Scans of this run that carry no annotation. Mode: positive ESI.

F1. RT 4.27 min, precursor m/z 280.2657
m/e;Int.
179.062;0.10
179.087;0.22
181.066;0.20
187.106;0.23
191.034;0.17
191.091;0.11
197.166;0.20
201.131;0.13
203.075;0.15
207.125;0.09
211.075;0.09
213.100;0.13
216.027;0.11
218.121;0.14
219.117;0.15
226.129;0.16
229.126;0.10
235.220;0.10
245.118;0.11
246.188;0.10
259.984;0.09
262.210;0.17
262.260;0.18
263.060;0.09
264.173;0.09
265.182;0.11
278.171;0.10
280.264;1.00

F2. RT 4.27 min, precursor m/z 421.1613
m/e;Int.
178.096;0.05
179.089;0.12
181.078;0.03
191.098;0.04
197.098;0.59
203.078;0.03
205.108;0.04
207.079;0.04
225.093;1.00
226.096;0.18
227.106;0.04
233.098;0.04
248.057;0.04
255.144;0.05
270.061;0.26
270.151;0.11
271.060;0.03
275.181;0.03
282.170;0.03
283.061;0.03
295.091;0.06
300.078;0.03
308.125;0.03
324.084;0.03
324.171;0.04
324.201;0.12
338.100;0.07
376.111;0.13

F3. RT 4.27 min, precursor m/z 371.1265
m/e;Int.
171.058;0.28
181.070;0.26
182.091;0.21
183.065;0.25
188.009;0.13
197.098;0.43
201.130;0.12
202.170;0.27
210.126;0.13
217.175;0.12
221.070;0.13
225.092;1.00
226.100;0.22
227.102;0.26
229.071;0.13
237.121;0.15
242.999;0.13
255.092;0.20
256.133;0.21
270.095;0.21
291.081;0.14
302.158;0.14
313.144;0.14
318.139;0.16
338.138;0.18
338.215;0.60
339.226;0.40
353.197;0.13

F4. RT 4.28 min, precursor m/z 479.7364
m/e;Int.
206.158;0.44
225.094;0.47
226.094;0.16
237.093;0.31
239.068;0.14
240.115;0.14
255.109;0.51
258.164;0.14
295.119;0.18
304.145;0.23
305.148;0.23
324.196;0.45
325.217;0.24
331.142;0.23
332.135;0.28
343.143;0.29
344.144;0.24
354.211;1.00
356.221;0.26
386.689;0.16
412.213;0.21
431.210;0.18
431.283;0.17
431.723;0.14
460.248;0.19
460.275;0.24
461.255;0.19
477.254;0.19

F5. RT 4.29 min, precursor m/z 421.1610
m/e;Int.
169.101;0.03
170.110;0.02
178.081;0.03
179.088;0.10
182.077;0.03
183.090;0.02
197.098;0.26
198.100;0.06
208.083;0.03
217.120;0.02
225.093;1.00
226.098;0.14
227.120;0.03
236.048;0.02
244.107;0.02
254.070;0.03
270.059;0.18
270.149;0.05
271.075;0.03
273.137;0.02
292.008;0.02
323.078;0.02
324.194;0.05
334.730;0.02
336.095;0.03
338.104;0.05
339.103;0.04
376.101;0.21

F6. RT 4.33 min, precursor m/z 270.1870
m/e;Int.
164.020;0.04
167.997;0.07
174.146;0.05
181.102;0.07
182.071;0.05
182.110;0.10
183.116;0.05
185.097;0.05
192.097;0.07
192.154;0.04
195.086;0.04
197.136;0.10
199.048;0.14
200.056;0.06
207.118;0.04
210.116;0.08
212.055;0.04
214.072;0.05
222.040;0.04
223.131;0.04
224.052;0.12
224.979;0.04
225.055;0.07
225.129;1.00
226.133;0.17
228.127;0.04
238.144;0.04
239.059;0.06

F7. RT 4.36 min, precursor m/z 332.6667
m/e;Int.
169.111;0.19
189.090;0.16
196.133;0.27
201.120;0.21
203.081;0.21
207.138;0.15
215.089;1.00
218.035;0.13
218.104;0.21
224.106;0.20
225.103;0.19
226.096;0.14
227.183;0.15
229.090;0.20
233.096;0.97
241.110;0.46
245.152;0.15
250.086;0.13
257.077;0.16
264.836;0.19
265.134;0.13
269.141;0.34
287.208;0.18
296.149;0.42
310.171;0.15
324.156;0.23
331.091;0.17
332.666;0.60

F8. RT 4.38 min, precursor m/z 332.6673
m/e;Int.
167.081;0.29
186.065;0.40
194.108;0.27
196.136;0.32
197.143;0.25
201.142;0.27
209.113;0.24
210.082;0.35
215.087;0.43
225.098;0.34
229.039;0.24
229.111;0.26
233.049;0.27
233.124;0.31
234.092;0.27
237.090;0.70
243.060;0.29
246.124;0.30
269.132;0.38
276.118;0.30
283.074;0.25
296.154;0.54
297.153;0.48
302.062;0.31
312.199;0.25
321.064;0.34
331.133;1.00
332.670;0.90

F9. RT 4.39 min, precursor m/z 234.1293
m/e;Int.
190.070;0.08
204.090;0.09
217.087;0.18
218.099;0.61
219.105;0.56
220.108;0.26
234.129;1.00

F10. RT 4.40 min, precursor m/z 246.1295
m/e;Int.
168.078;0.01
180.082;0.01
182.101;0.01
191.087;0.02
197.067;0.01
202.081;0.01
203.148;0.02
204.094;0.02
212.143;0.01
215.086;0.01
216.075;0.01
217.089;0.02
218.104;0.01
219.078;0.01
228.093;0.01
229.011;0.01
229.105;0.01
230.096;0.10
230.150;0.01
231.104;0.06
232.106;0.02
233.118;0.03
235.074;0.01
239.094;0.01
243.112;0.01
244.114;0.12
244.208;0.03
246.129;1.00

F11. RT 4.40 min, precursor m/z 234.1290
m/e;Int.
175.150;0.08
176.062;0.05
189.078;0.09
209.098;0.08
215.086;0.05
216.079;0.04
217.092;0.20
218.100;0.68
219.103;0.77
220.109;0.08
221.123;0.06
223.078;0.05
230.194;0.04
232.212;0.09
234.131;1.00

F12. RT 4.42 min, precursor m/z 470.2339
m/e;Int.
167.072;0.16
195.080;0.13
197.106;0.17
202.109;0.12
207.082;0.14
211.074;0.72
213.091;1.00
225.088;0.52
236.165;0.16
237.088;0.26
239.109;0.18
261.116;0.17
266.070;0.15
274.099;0.16
282.094;0.13
299.140;0.14
305.128;0.29
307.123;0.19
317.116;0.33
319.140;0.37
331.139;0.38
343.146;0.18
359.168;0.18
370.102;0.14
386.002;0.13
386.159;0.14
408.092;0.13
425.173;0.57

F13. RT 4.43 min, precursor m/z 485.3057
m/e;Int.
202.856;0.20
203.101;0.20
209.064;0.22
221.081;0.73
253.088;0.51
263.128;0.44
271.177;0.19
281.134;0.28
289.185;0.30
302.141;0.22
305.174;0.20
324.115;0.22
332.141;0.27
354.138;0.25
362.033;0.22
374.251;1.00
375.254;0.92
377.105;0.25
401.287;0.27
402.275;0.23
411.241;0.26
423.234;0.23
428.094;0.23
437.204;0.26
449.184;0.32
455.256;0.25
459.335;0.22
466.497;0.20

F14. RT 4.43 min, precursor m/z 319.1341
m/e;Int.
174.043;0.04
178.081;0.06
179.086;0.07
182.073;0.04
190.089;0.08
192.032;0.06
195.102;0.04
196.083;0.03
197.098;0.07
198.063;0.04
198.099;0.05
199.151;0.04
203.107;0.04
210.067;0.06
213.092;1.00
214.099;0.11
223.101;0.04
225.092;0.37
226.096;0.06
227.095;0.04
237.161;0.08
239.803;0.04
243.079;0.04
244.114;0.05
254.086;0.04
285.045;0.04
299.124;0.03
317.260;0.05

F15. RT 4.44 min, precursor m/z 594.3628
m/e;Int.
195.121;0.13
225.095;0.15
260.084;0.14
279.102;0.12
322.111;0.13
356.965;0.12
369.177;0.19
371.059;0.15
379.206;0.12
387.260;0.16
388.262;0.55
399.105;0.12
426.325;0.11
430.262;0.13
455.290;0.13
469.264;0.24
475.101;0.12
476.273;0.13
493.220;0.12
499.783;0.14
510.726;0.14
511.223;0.12
529.371;0.22
531.259;0.15
543.270;0.14
562.375;1.00
563.383;0.30
592.322;0.30

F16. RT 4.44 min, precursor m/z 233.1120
m/e;Int.
165.072;0.02
203.093;0.02
209.088;0.01
217.075;0.02
217.088;0.02
219.106;0.05
233.111;1.00

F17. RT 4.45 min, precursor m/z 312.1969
m/e;Int.
175.122;0.07
181.970;0.07
189.064;0.08
191.150;0.07
193.099;0.05
213.091;1.00
214.096;0.07
221.069;0.06
223.085;0.08
229.140;0.17
239.074;0.07
256.169;0.09
265.083;0.05
265.139;0.09
273.108;0.07
287.097;0.07
294.070;0.10
295.088;0.07
310.116;0.06

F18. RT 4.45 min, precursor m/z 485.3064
m/e;Int.
177.114;0.27
185.101;0.21
186.104;0.39
196.085;0.33
217.122;0.39
221.083;0.93
222.116;0.23
223.090;0.22
233.168;0.43
235.138;0.32
246.124;0.23
263.130;0.22
284.171;0.23
289.192;0.23
303.117;0.24
313.220;0.25
323.134;0.20
344.131;0.30
346.243;0.20
374.247;1.00
375.246;0.95
402.276;0.46
420.279;0.20
455.260;0.58
456.260;0.37
465.230;0.27
483.230;0.32
483.278;0.23

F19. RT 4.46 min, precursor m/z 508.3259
m/e;Int.
175.117;0.12
177.111;0.12
185.105;0.12
209.090;0.13
217.124;0.12
228.055;0.12
233.174;0.29
234.126;0.13
234.167;0.26
240.115;0.14
245.121;0.19
294.180;0.14
295.158;0.43
339.972;0.12
348.088;0.11
353.124;0.18
366.192;0.12
388.260;1.00
389.148;0.12
389.257;0.20
390.431;0.15
402.276;0.21
413.140;0.15
424.304;0.12
484.019;0.12
487.279;0.47
488.272;0.13
497.267;0.17

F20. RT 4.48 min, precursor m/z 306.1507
m/e;Int.
165.068;0.05
168.090;0.09
174.042;0.06
182.064;0.06
185.097;0.20
186.105;0.07
189.043;0.06
191.184;0.05
195.084;0.19
213.094;1.00
214.096;0.12
215.093;0.04
223.033;0.06
237.075;0.08
239.108;0.04
244.114;0.03
245.097;0.07
258.052;0.05
263.146;0.05
275.979;0.05
276.062;0.07
276.971;0.05
287.117;0.05
287.192;0.04
295.072;0.06
297.056;0.10
301.217;0.03
304.208;0.05

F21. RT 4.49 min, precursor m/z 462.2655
m/e;Int.
181.985;0.12
191.177;0.10
194.098;0.10
202.110;0.10
205.125;0.11
223.081;0.10
237.090;0.52
238.097;0.25
239.105;0.14
252.092;0.09
257.118;0.14
265.108;0.11
282.146;0.10
296.682;0.11
305.080;0.10
305.219;0.11
313.123;0.38
314.119;0.13
325.200;0.12
331.136;1.00
332.141;0.17
340.927;0.16
355.022;0.11
390.246;0.11
401.072;0.15
431.082;0.10
433.158;0.10
435.201;0.10

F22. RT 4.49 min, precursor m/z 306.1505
m/e;Int.
167.092;0.15
181.966;0.09
185.112;0.14
195.082;0.20
197.060;0.08
198.069;0.25
207.145;0.10
211.108;0.09
212.082;0.10
213.093;1.00
214.097;0.40
221.095;0.12
225.099;0.28
230.132;0.13
241.034;0.10
243.046;0.11
245.091;0.10
246.143;0.10
250.090;0.10
258.908;0.10
261.103;0.08
275.070;0.14
275.965;0.15
283.121;0.16
287.056;0.09
291.127;0.12
297.054;0.10
304.210;0.10

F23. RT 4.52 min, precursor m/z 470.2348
m/e;Int.
179.084;0.10
181.064;0.11
197.100;0.22
198.098;0.09
199.090;0.10
211.074;0.27
213.093;0.63
225.094;1.00
226.090;0.14
228.002;0.13
234.011;0.10
241.123;0.09
242.091;0.12
319.132;0.28
320.136;0.11
322.082;0.08
331.132;0.65
332.147;0.16
343.136;0.18
354.122;0.09
355.130;0.14
356.148;0.10
398.082;0.09
398.184;0.08
415.226;0.12
425.180;0.39
426.176;0.08
450.180;0.24

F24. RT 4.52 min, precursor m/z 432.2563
m/e;Int.
174.136;0.15
190.130;0.16
201.184;0.11
212.163;0.13
213.094;1.00
220.133;0.33
225.090;0.63
226.092;0.18
227.109;0.36
228.106;0.18
229.037;0.11
231.097;0.12
233.112;0.12
234.177;0.11
237.120;0.12
264.142;0.13
319.133;0.23
320.138;0.12
326.143;0.13
334.085;0.15
348.076;0.13
349.097;0.12
351.103;0.12
375.111;0.12
387.131;0.11
397.197;0.11
415.276;0.11
430.269;0.13

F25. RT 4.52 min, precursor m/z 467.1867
m/e;Int.
194.074;0.20
205.101;0.15
211.077;0.34
213.095;0.52
214.090;0.17
222.103;0.17
225.090;0.49
233.059;0.19
236.079;0.17
270.158;0.27
294.081;0.26
298.070;0.17
317.113;0.22
319.133;0.26
327.143;0.20
331.137;0.49
332.220;0.28
341.118;0.36
343.132;0.18
366.101;0.17
382.093;0.21
382.117;0.16
387.161;0.16
391.174;0.20
431.165;0.24
437.271;0.16
449.178;1.00
464.166;0.15

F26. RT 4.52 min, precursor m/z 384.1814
m/e;Int.
178.077;0.14
182.070;0.12
186.106;0.12
188.028;0.10
196.108;0.12
197.097;0.10
213.086;0.12
217.118;0.12
218.126;0.11
225.086;0.11
226.101;0.11
230.159;0.11
237.096;1.00
239.077;0.10
240.108;0.10
241.081;0.16
251.078;0.10
253.081;0.12
264.177;0.10
265.055;0.17
295.156;0.11
307.066;0.13
309.075;0.15
319.077;0.10
323.093;0.10
331.140;0.16
351.088;0.09
382.215;0.12

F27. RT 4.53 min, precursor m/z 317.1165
m/e;Int.
171.120;0.20
173.141;0.21
175.104;0.20
181.108;0.25
184.088;0.24
189.130;0.33
193.044;0.58
193.078;0.23
195.039;0.44
195.060;0.23
199.113;0.68
200.113;0.21
201.131;0.23
203.069;0.38
207.095;0.98
209.115;0.42
210.096;0.31
211.051;0.28
212.082;0.22
213.091;1.00
217.123;0.91
218.125;0.38
221.039;0.21
235.087;0.82
237.090;0.22
245.115;0.22
253.099;0.43
263.082;0.26

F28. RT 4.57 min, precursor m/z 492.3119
m/e;Int.
175.137;0.11
221.084;0.47
225.090;0.24
237.095;0.23
253.171;0.19
261.155;0.21
263.132;0.25
288.087;0.13
289.193;0.17
302.219;0.18
331.136;0.41
332.151;0.16
343.132;0.43
354.203;0.16
354.221;0.17
355.104;0.11
388.259;1.00
389.268;0.15
391.301;0.13
392.158;0.13
403.279;0.13
412.135;0.38
455.249;0.40
460.247;0.37
461.253;0.20
465.231;0.13
474.369;0.12
492.314;0.16

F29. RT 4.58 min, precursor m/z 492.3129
m/e;Int.
175.119;0.28
203.075;0.15
205.123;0.18
217.120;0.14
221.081;0.90
225.088;0.14
233.164;0.33
245.120;0.19
253.086;0.15
261.161;0.33
263.132;0.22
285.194;0.19
289.188;0.16
302.223;0.28
331.133;0.42
332.148;0.15
343.134;0.36
345.159;0.19
364.204;0.13
380.114;0.16
388.263;0.83
402.277;0.32
412.138;1.00
413.150;0.18
455.250;0.44
456.265;0.19
460.249;0.41
492.318;0.16

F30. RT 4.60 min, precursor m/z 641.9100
m/e;Int.
291.116;0.23
297.048;0.23
300.161;0.26
303.154;0.30
325.058;0.20
370.214;0.23
386.230;0.24
391.137;0.21
396.217;0.19
408.445;0.26
414.222;0.44
437.260;0.24
481.264;0.43
484.830;0.21
495.284;0.20
499.311;0.22
527.305;0.64
528.310;0.64
571.361;0.41
585.866;0.40
594.351;0.47
596.381;0.22
597.234;0.20
617.022;0.20
620.922;0.35
621.177;0.24
640.390;0.79
641.911;1.00

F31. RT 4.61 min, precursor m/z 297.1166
m/e;Int.
163.026;0.12
171.125;0.09
179.020;0.10
185.037;0.08
187.110;0.10
188.061;0.10
189.037;0.07
189.068;0.11
191.054;0.35
191.084;0.07
193.046;0.19
195.085;0.10
195.132;0.14
197.056;0.08
201.130;0.09
202.108;0.15
205.107;0.08
217.067;0.12
219.048;1.00
220.059;0.13
225.052;0.09
225.096;0.10
231.085;0.09
233.097;0.39
234.102;0.21
239.065;0.10
259.151;0.10
280.183;0.09

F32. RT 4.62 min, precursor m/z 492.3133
m/e;Int.
175.119;0.17
185.103;0.10
199.110;0.07
203.068;0.16
217.122;0.18
221.082;0.56
225.095;0.08
227.106;0.08
233.164;0.15
235.134;0.10
245.118;0.27
246.127;0.09
261.155;0.15
262.161;0.07
263.125;0.14
289.192;0.21
302.216;0.12
388.261;1.00
389.264;0.24
402.277;0.28
412.138;0.27
415.300;0.10
416.250;0.07
416.307;0.07
438.233;0.14
455.253;0.31
456.253;0.09
465.238;0.16

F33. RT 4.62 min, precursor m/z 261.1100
m/e;Int.
177.150;0.56
179.150;0.39
183.049;0.47
185.074;0.42
189.055;0.60
195.081;0.37
202.079;0.69
203.139;0.45
211.076;0.71
211.148;0.14
215.091;0.20
217.103;0.39
219.174;1.00
233.098;0.35
244.113;0.62
245.043;0.59
246.140;0.51
246.202;0.42
259.135;0.52
259.216;0.39

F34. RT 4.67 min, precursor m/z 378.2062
m/e;Int.
189.071;0.04
202.083;0.11
202.103;0.07
203.147;0.04
205.102;0.05
215.086;1.00
216.094;0.21
216.137;0.04
217.099;0.80
218.105;0.08
233.094;0.07
234.099;0.05
235.116;0.05
236.163;0.05
243.083;0.13
244.082;0.03
258.084;0.04
259.146;0.04
261.003;0.04
261.091;0.20
262.091;0.07
278.102;0.05
283.111;0.04
295.115;0.05
297.104;0.04
348.008;0.04
348.699;0.05
376.263;0.04

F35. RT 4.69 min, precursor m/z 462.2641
m/e;Int.
195.085;0.06
197.095;0.11
198.099;0.06
213.093;0.26
214.103;0.06
218.158;0.06
225.091;0.22
226.072;0.08
232.056;0.05
232.179;0.06
237.092;0.42
238.091;0.11
243.112;0.06
250.186;0.13
254.002;0.05
257.117;0.15
277.102;0.06
279.138;0.06
305.135;0.06
312.190;0.11
313.119;0.12
324.199;0.14
331.134;1.00
332.137;0.27
333.152;0.06
354.259;0.06
378.180;0.07
430.236;0.06

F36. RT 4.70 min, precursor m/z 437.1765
m/e;Int.
165.075;0.14
207.089;0.13
209.097;0.13
210.119;0.14
213.088;0.25
223.071;0.16
225.093;0.31
237.093;0.14
274.093;0.16
301.122;0.15
329.118;0.49
330.115;0.19
330.138;0.20
331.136;0.40
332.126;0.25
338.229;0.14
339.240;0.15
343.135;0.15
344.135;0.27
350.068;0.13
357.083;0.14
359.036;0.17
359.183;0.15
372.282;0.14
375.195;0.12
419.164;0.65
419.304;0.14
437.180;1.00

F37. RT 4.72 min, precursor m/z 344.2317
m/e;Int.
175.128;0.04
203.120;0.08
217.169;0.02
218.152;0.05
218.170;0.03
225.086;0.02
227.171;0.02
231.186;0.10
232.189;0.03
233.165;0.09
234.056;0.03
235.166;0.02
245.163;0.16
246.145;0.05
246.168;0.03
260.150;0.02
261.159;0.04
271.178;0.03
272.186;0.03
273.158;0.05
280.187;0.04
286.187;0.03
287.178;0.03
288.203;0.16
297.185;1.00
298.189;0.19
325.133;0.03
329.118;0.02

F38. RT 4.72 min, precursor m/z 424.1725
m/e;Int.
170.119;0.04
171.122;0.04
194.011;1.00
195.012;0.08
196.005;0.13
198.080;0.03
203.066;0.02
209.061;0.03
225.089;0.04
227.098;0.06
231.109;0.03
237.088;0.05
243.053;0.03
251.090;0.02
257.183;0.29
276.090;0.05
278.085;0.04
291.072;0.02
291.158;0.04
302.152;0.03
307.095;0.03
324.200;0.04
326.246;0.03
332.108;0.03
372.286;0.04
391.253;0.04
391.281;0.03
402.111;0.03

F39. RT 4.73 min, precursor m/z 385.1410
m/e;Int.
199.054;0.05
212.082;0.06
213.092;0.03
218.154;1.00
219.159;0.16
223.050;0.04
225.096;0.03
238.070;0.04
245.075;0.04
248.197;0.03
249.152;0.03
262.126;0.04
270.147;0.03
279.186;0.03
281.118;0.03
286.037;0.27
286.077;0.03
286.122;0.03
287.035;0.08
288.041;0.05
290.170;0.04
300.091;0.03
301.151;0.03
316.109;0.03
331.027;0.03
342.239;0.03
351.178;0.03
366.244;0.03

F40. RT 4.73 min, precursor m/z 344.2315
m/e;Int.
175.120;0.44
185.104;0.08
203.118;0.36
204.122;0.09
217.170;0.33
218.173;0.12
227.175;0.17
228.171;0.07
231.186;0.67
232.193;0.06
233.165;0.27
234.173;0.07
239.149;0.09
243.142;0.07
245.166;1.00
246.167;0.13
259.187;0.06
261.159;0.14
271.147;0.10
271.175;0.29
273.158;0.29
274.159;0.06
287.174;0.20
288.205;0.85
289.203;0.19
297.185;0.83
298.186;0.21
316.197;0.10

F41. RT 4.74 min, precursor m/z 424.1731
m/e;Int.
170.122;0.17
172.124;0.04
183.085;0.03
185.101;0.03
194.010;1.00
194.098;0.04
195.015;0.16
196.005;0.13
197.135;0.03
225.090;0.06
231.059;0.04
233.137;0.04
237.051;0.04
252.123;0.03
253.040;0.04
257.188;0.19
258.186;0.07
281.076;0.03
308.095;0.03
324.199;0.04
325.201;0.05
331.111;0.03
343.135;0.07
344.197;0.03
389.132;0.03
390.249;0.03
422.122;0.03
424.178;0.04

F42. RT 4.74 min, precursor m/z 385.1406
m/e;Int.
179.086;0.05
182.075;0.06
202.108;0.04
205.110;0.04
207.116;0.04
213.062;0.05
213.092;0.08
218.154;1.00
219.160;0.16
223.086;0.04
225.094;0.13
225.128;0.04
237.092;0.06
252.068;0.04
254.085;0.04
268.026;0.04
272.205;0.04
286.035;0.22
293.172;0.04
306.016;0.04
327.125;0.04
330.964;0.04
333.066;0.05
337.184;0.04
370.050;0.04
382.301;0.04
383.188;0.06
383.212;0.04

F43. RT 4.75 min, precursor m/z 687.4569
m/e;Int.
213.138;0.03
230.162;0.03
231.190;0.11
236.072;0.03
287.174;0.28
288.174;0.07
288.206;0.04
297.165;0.03
313.185;0.06
324.104;0.06
357.217;0.06
362.168;0.04
363.205;0.04
372.259;0.04
388.980;0.05
400.257;0.11
401.261;0.13
414.903;0.05
431.149;0.03
463.166;0.04
468.693;0.04
487.052;0.04
513.345;0.32
514.343;0.11
515.352;0.03
569.258;0.04
669.440;0.04
687.455;1.00

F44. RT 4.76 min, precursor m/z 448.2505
m/e;Int.
182.078;0.09
188.070;0.11
189.081;0.11
197.099;0.10
198.100;0.10
207.079;0.11
210.154;0.08
225.091;0.98
226.096;0.12
241.096;0.09
243.101;0.12
257.940;0.09
269.107;0.14
270.161;1.00
298.154;0.18
302.146;0.09
321.076;0.10
323.071;0.09
324.191;0.15
330.135;0.12
331.130;0.15
369.223;0.11
399.158;0.10
411.234;0.11
429.103;0.10
429.200;0.09
430.245;0.18
441.190;0.29

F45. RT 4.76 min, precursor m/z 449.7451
m/e;Int.
205.095;0.13
225.093;0.86
226.092;0.13
227.102;0.15
227.176;0.12
237.092;0.19
242.086;0.09
243.098;0.13
270.116;0.12
270.161;1.00
271.165;0.21
298.156;0.66
299.153;0.14
302.147;0.23
307.202;0.16
324.198;0.19
325.202;0.10
331.131;0.34
332.135;0.10
342.203;0.24
344.138;0.16
352.203;0.10
372.136;0.18
380.133;0.11
411.235;0.18
429.188;0.10
441.193;0.38
447.297;0.14

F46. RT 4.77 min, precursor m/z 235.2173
m/e;Int.
178.098;0.09
184.080;0.10
185.042;0.11
189.068;0.10
216.090;0.11
217.105;0.05
235.219;1.00

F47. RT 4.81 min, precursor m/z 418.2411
m/e;Int.
181.066;0.05
182.076;0.03
191.134;0.03
192.103;0.03
197.098;0.33
198.108;0.07
206.154;0.11
208.078;0.05
210.071;0.07
213.094;0.24
225.092;1.00
225.131;0.03
226.095;0.19
231.098;0.04
232.086;0.04
232.107;0.06
245.092;0.03
256.134;0.03
268.093;0.03
295.111;0.03
312.201;0.05
319.136;0.36
323.197;0.03
340.236;0.03
341.113;0.03
358.656;0.03
375.085;0.05
401.316;0.04

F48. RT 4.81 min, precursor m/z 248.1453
m/e;Int.
170.117;0.08
174.128;0.03
191.085;0.03
193.017;0.08
202.051;0.06
203.179;0.10
214.070;0.05
217.086;0.07
217.125;0.05
218.098;0.20
219.081;0.06
220.146;0.07
221.062;0.08
225.091;0.07
229.041;0.07
229.122;0.06
232.116;0.44
233.121;0.13
234.124;0.10
234.745;0.03
235.126;0.06
246.138;0.09
246.225;0.15
248.146;1.00

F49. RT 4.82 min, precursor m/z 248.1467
m/e;Int.
174.042;0.04
176.060;0.03
177.020;0.04
182.075;0.03
183.117;0.05
188.064;0.07
200.032;0.04
202.075;0.11
203.125;0.04
204.089;0.08
207.083;0.05
215.092;0.04
215.150;0.05
216.088;0.07
217.099;0.07
218.099;0.13
219.119;0.03
220.006;0.03
229.102;0.05
230.099;0.07
231.103;0.07
232.116;0.21
233.086;0.04
233.122;0.31
234.121;0.09
246.094;0.03
246.133;0.18
248.148;1.00

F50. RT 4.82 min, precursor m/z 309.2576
m/e;Int.
173.068;0.05
182.158;0.39
183.164;0.04
187.078;0.04
201.095;0.04
207.079;0.05
209.015;0.04
209.172;0.08
210.151;1.00
211.114;0.27
211.160;0.10
212.133;0.05
212.152;0.07
215.087;0.04
225.095;0.05
228.100;0.06
230.011;0.04
230.104;0.05
230.128;0.04
233.096;0.06
245.090;0.04
247.136;0.04
254.874;0.07
261.056;0.04
285.043;0.05
304.931;0.05
307.284;0.04
309.261;0.06

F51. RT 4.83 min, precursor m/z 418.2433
m/e;Int.
178.092;0.08
182.109;0.07
189.053;0.08
192.155;0.06
197.099;0.42
206.158;0.09
207.066;0.08
211.078;0.07
212.108;0.07
213.096;0.66
214.114;0.07
225.094;1.00
226.094;0.15
227.147;0.07
232.107;0.26
260.110;0.06
264.002;0.10
313.130;0.09
316.163;0.06
319.141;0.22
320.146;0.06
320.307;0.08
341.169;0.09
349.214;0.06
356.998;0.08
385.097;0.06
400.235;0.06
401.321;0.10

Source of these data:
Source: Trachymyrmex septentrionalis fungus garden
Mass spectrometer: maXis
Extract: dichloromethane/methanol
Method: C18 reversed phase, ESI, maXis Q-TOF
Material: fungus garden
Data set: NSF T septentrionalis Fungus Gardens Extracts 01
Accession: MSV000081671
